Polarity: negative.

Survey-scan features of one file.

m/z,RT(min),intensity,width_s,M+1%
1037.765,17.20,1.3e1,5,-
1161.870,17.21,4.3e1,9,98
953.780,17.21,3.7e1,8,-
1195.840,17.21,3.4e1,3,-
1021.760,17.21,2.0e1,4,-
685.500,17.22,4.3e1,6,-
993.791,17.22,3.3e1,3,-
1173.867,17.22,3.1e1,6,-
691.510,17.22,2.8e1,4,-
1179.847,17.22,2.3e1,4,-
144.924,17.23,5.5e1,16,-
1103.828,17.23,4.4e1,5,-
136.893,17.23,3.5e1,20,-
1198.940,17.23,3.4e1,11,-
1253.897,17.23,3.3e1,6,-
1063.767,17.23,2.9e1,5,-
1086.813,17.23,1.8e1,4,-
409.276,17.23,1.5e1,5,-
1104.853,17.23,3.4e1,7,-
968.800,17.23,3.1e1,3,-
1078.775,17.23,2.6e1,5,-
1116.835,17.23,2.5e1,8,-
395.256,17.23,2.2e1,3,-
1341.943,17.23,1.8e1,4,-
1137.847,17.24,3.1e1,6,-
1013.803,17.24,2.3e1,9,-
1167.825,17.25,2.6e1,4,-
325.183,17.25,2.2e1,4,-
692.512,17.25,1.7e1,4,-
437.334,17.26,5.1e1,4,-
114.933,17.26,1.9e1,9,-
1281.929,17.27,5.6e1,30,-
982.763,17.27,3.6e1,7,-
871.643,17.27,2.7e1,10,-
1123.854,17.27,2.1e1,5,-
1284.934,17.27,2.0e1,5,-
1057.757,17.27,1.5e1,5,-
1143.852,17.28,4.1e1,11,-
486.292,17.28,2.4e1,4,-
1071.813,17.28,2.4e1,3,-
926.233,17.28,2.2e1,5,-
1158.857,17.28,2.0e1,7,-
1321.912,17.28,1.4e1,6,-
485.279,17.28,5.7e1,20,-
1141.821,17.28,2.7e1,6,-
1109.857,17.28,2.1e1,5,-
977.734,17.29,3.1e1,6,-
1701.183,17.29,2.9e1,5,-
1139.778,17.29,1.8e1,3,-
1355.966,17.29,1.6e1,4,-
118.929,17.29,1.5e1,4,-
1175.889,17.30,4.0e1,6,-
1283.938,17.30,3.5e1,4,-
1337.972,17.30,3.3e1,10,-
1213.892,17.30,2.8e1,6,-
1309.926,17.30,2.6e1,4,-
986.804,17.30,2.3e1,10,-
899.666,17.30,2.3e1,4,-
1311.923,17.30,2.1e1,4,-
993.773,17.31,4.1e1,10,-
1223.865,17.31,3.3e1,6,-
1353.939,17.31,2.4e1,4,-
707.469,17.31,2.1e1,5,-
900.650,17.31,2.1e1,4,-
769.436,17.32,5.1e1,4,-
1063.788,17.32,3.3e1,4,-
1064.767,17.32,2.7e1,6,-
773.570,17.32,2.0e1,3,-
1103.819,17.33,5.0e1,7,-
903.669,17.33,4.4e1,6,-
1268.923,17.33,3.4e1,4,68
1035.788,17.33,2.1e1,3,-
615.429,17.33,1.7e1,6,-
1048.782,17.34,4.2e1,9,-
1108.844,17.34,3.8e1,8,-
807.621,17.34,3.9e1,11,-
1130.843,17.34,3.8e1,16,-
817.538,17.34,3.7e1,8,-
1086.807,17.34,2.3e1,5,-
994.782,17.34,2.2e1,4,-
923.730,17.34,2.1e1,6,-
818.558,17.34,2.0e1,3,-
113.927,17.35,5.2e1,29,-
769.454,17.35,4.3e1,3,-
1199.931,17.35,3.0e1,6,-
135.899,17.35,1.7e1,6,-
169.879,17.35,1.6e1,7,-
1264.877,17.35,1.4e1,4,-
737.499,17.35,1.3e1,4,-
1302.893,17.36,2.9e1,8,-
1309.946,17.36,2.5e1,4,-
713.496,17.36,2.0e1,6,-
1136.860,17.37,4.8e1,6,-
1157.836,17.37,2.4e1,4,-
726.525,17.37,2.2e1,5,-
1118.827,17.38,3.7e1,3,-
1132.856,17.38,3.0e1,3,-
700.500,17.38,2.4e1,5,-
1298.962,17.38,2.2e1,3,-
1047.767,17.39,4.5e1,11,70
1283.934,17.39,3.8e1,6,-
1175.876,17.39,3.5e1,6,-
480.331,17.39,2.9e1,5,-
481.325,17.39,2.7e1,4,-
1253.889,17.39,2.6e1,5,-
1700.211,17.39,2.5e1,4,-
1005.774,17.39,2.5e1,7,-
1174.877,17.39,2.4e1,13,-
1069.759,17.39,2.2e1,5,-
1181.841,17.39,2.0e1,3,-
954.787,17.39,1.5e1,6,-
1072.784,17.39,1.5e1,7,-
915.676,17.39,5.9e1,4,-
903.681,17.39,4.2e1,7,-
136.895,17.39,3.7e1,9,-
1197.909,17.39,3.4e1,5,-
144.924,17.39,3.3e1,6,-
1000.784,17.39,2.9e1,8,-
1017.765,17.39,2.3e1,8,-
869.491,17.39,1.7e1,6,-
725.536,17.40,3.2e1,14,-
1151.850,17.40,2.8e1,5,-
395.263,17.40,2.5e1,5,-
998.767,17.40,2.3e1,4,-
999.819,17.40,2.3e1,5,-
1351.984,17.41,4.0e1,5,-
1063.769,17.41,3.9e1,5,-
1267.918,17.41,3.8e1,10,-
829.605,17.41,3.7e1,4,-
953.777,17.41,3.1e1,4,-
817.552,17.41,2.8e1,10,-
585.378,17.41,2.6e1,5,-
1129.848,17.42,4.5e1,4,-
917.668,17.42,4.2e1,4,86
931.688,17.42,2.7e1,6,-
1213.904,17.42,2.5e1,4,-
773.589,17.42,2.4e1,4,-
655.477,17.42,2.3e1,4,-
1311.925,17.42,2.2e1,5,-
1101.820,17.43,5.9e1,13,82
1033.786,17.43,3.6e1,4,-
1173.863,17.43,3.1e1,4,-
1226.896,17.43,3.1e1,5,-
1035.772,17.43,2.7e1,5,-
1157.844,17.43,2.4e1,3,-
1354.032,17.43,2.1e1,3,-
485.276,17.44,5.3e1,5,-
1211.896,17.44,4.8e1,12,-
929.683,17.44,3.6e1,5,-
873.686,17.44,2.1e1,5,-
989.776,17.44,1.2e1,4,-
795.520,17.45,6.1e1,2,-
759.613,17.45,4.0e1,10,-
1338.000,17.45,3.2e1,4,-
1048.778,17.45,3.0e1,4,-
613.454,17.45,1.6e1,3,-
1195.867,17.45,3.4e1,5,-
925.219,17.45,3.4e1,5,-
919.666,17.45,3.3e1,8,-
1240.905,17.45,3.2e1,17,-
982.789,17.45,2.9e1,4,-
1176.901,17.45,2.5e1,10,-
1211.874,17.46,4.7e1,7,-
1143.848,17.46,3.6e1,3,-
199.849,17.46,3.6e1,7,-
761.616,17.46,2.3e1,3,-
1297.934,17.47,4.1e1,16,-
920.696,17.47,2.1e1,7,-
1017.785,17.47,2.0e1,4,-
831.619,17.47,2.0e1,3,-
1700.188,17.47,2.0e1,6,-
467.315,17.48,4.9e1,4,-
1226.894,17.49,2.3e1,4,-
719.493,17.49,2.1e1,7,-
485.284,17.50,6.1e1,9,-
1148.845,17.50,5.6e1,8,-
1303.860,17.50,1.9e1,5,-
1143.837,17.50,3.6e1,5,-
1267.938,17.50,3.5e1,7,-
1176.865,17.50,3.1e1,6,-
903.663,17.50,3.0e1,5,-
1025.799,17.50,1.9e1,7,-
1165.848,17.50,1.5e1,3,-
182.990,17.50,1.5e1,4,-
711.510,17.51,4.3e1,5,-
1296.938,17.51,3.4e1,12,-
994.777,17.51,3.1e1,6,90
1284.922,17.51,2.4e1,4,-
1302.910,17.51,2.2e1,8,-
1151.864,17.51,2.1e1,5,-
1013.785,17.51,1.9e1,4,-
1313.899,17.51,1.7e1,3,-
1179.834,17.52,3.9e1,4,85
1209.874,17.53,5.3e1,6,-
919.692,17.53,4.0e1,12,-
585.390,17.53,2.8e1,3,-
480.329,17.53,2.3e1,7,-
1199.904,17.53,2.1e1,4,-
926.233,17.53,2.0e1,4,-
1128.849,17.53,1.7e1,5,-
